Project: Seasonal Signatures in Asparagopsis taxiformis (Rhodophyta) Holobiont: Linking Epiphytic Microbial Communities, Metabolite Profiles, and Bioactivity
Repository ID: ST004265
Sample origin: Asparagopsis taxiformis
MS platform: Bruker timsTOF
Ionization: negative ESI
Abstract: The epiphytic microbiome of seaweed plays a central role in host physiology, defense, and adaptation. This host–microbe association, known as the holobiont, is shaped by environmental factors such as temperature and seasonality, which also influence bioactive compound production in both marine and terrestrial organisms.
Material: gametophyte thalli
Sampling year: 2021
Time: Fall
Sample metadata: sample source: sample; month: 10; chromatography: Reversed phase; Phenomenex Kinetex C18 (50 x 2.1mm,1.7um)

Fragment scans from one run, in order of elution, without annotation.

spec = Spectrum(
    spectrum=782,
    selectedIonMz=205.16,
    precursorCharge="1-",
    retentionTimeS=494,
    peak_mz=[205.16, 189.13],
    intensity=[100, 2]
)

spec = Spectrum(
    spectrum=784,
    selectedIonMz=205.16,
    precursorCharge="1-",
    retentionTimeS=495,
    peak_mz=[205.16, 189.13],
    intensity=[100, 2]
)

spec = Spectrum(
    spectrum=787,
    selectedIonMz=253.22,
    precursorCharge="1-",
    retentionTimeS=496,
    peak_mz=[253.22, 206.16],
    intensity=[100, 13]
)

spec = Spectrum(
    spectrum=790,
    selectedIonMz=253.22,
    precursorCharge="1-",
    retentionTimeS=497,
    peak_mz=[253.22],
    intensity=[100]
)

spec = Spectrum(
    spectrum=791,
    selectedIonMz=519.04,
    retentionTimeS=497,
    peak_mz=[126.91, 373.13],
    intensity=[100, 98]
)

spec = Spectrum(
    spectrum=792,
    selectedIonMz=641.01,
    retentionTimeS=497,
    peak_mz=[641.01, 126.91, 605.03, 603.03],
    intensity=[100, 74, 39, 18]
)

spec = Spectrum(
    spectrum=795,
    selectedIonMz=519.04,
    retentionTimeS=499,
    peak_mz=[126.90, 473.39],
    intensity=[100, 56]
)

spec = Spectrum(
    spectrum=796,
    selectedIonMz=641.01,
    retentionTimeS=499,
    peak_mz=[641.01, 126.91, 569.06, 607.02, 605.02, 603.03, 569.04, 116.93, 639.01],
    intensity=[100, 17, 16, 16, 16, 15, 14, 14, 14]
)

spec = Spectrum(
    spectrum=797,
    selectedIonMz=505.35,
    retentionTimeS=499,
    peak_mz=[383.33, 126.91, 384.34, 401.34, 419.35, 434.07],
    intensity=[100, 71, 55, 43, 38, 35]
)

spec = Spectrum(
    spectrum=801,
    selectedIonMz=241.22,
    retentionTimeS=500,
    peak_mz=[241.22],
    intensity=[100]
)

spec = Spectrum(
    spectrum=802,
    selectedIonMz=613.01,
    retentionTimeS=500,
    peak_mz=[613.01, 126.90, 577.03, 541.06, 575.03, 579.03, 539.06, 611.02, 112.98, 542.06],
    intensity=[100, 72, 50, 42, 24, 20, 20, 17, 14, 13]
)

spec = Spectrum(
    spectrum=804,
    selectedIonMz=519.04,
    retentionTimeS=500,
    peak_mz=[375.12],
    intensity=[100]
)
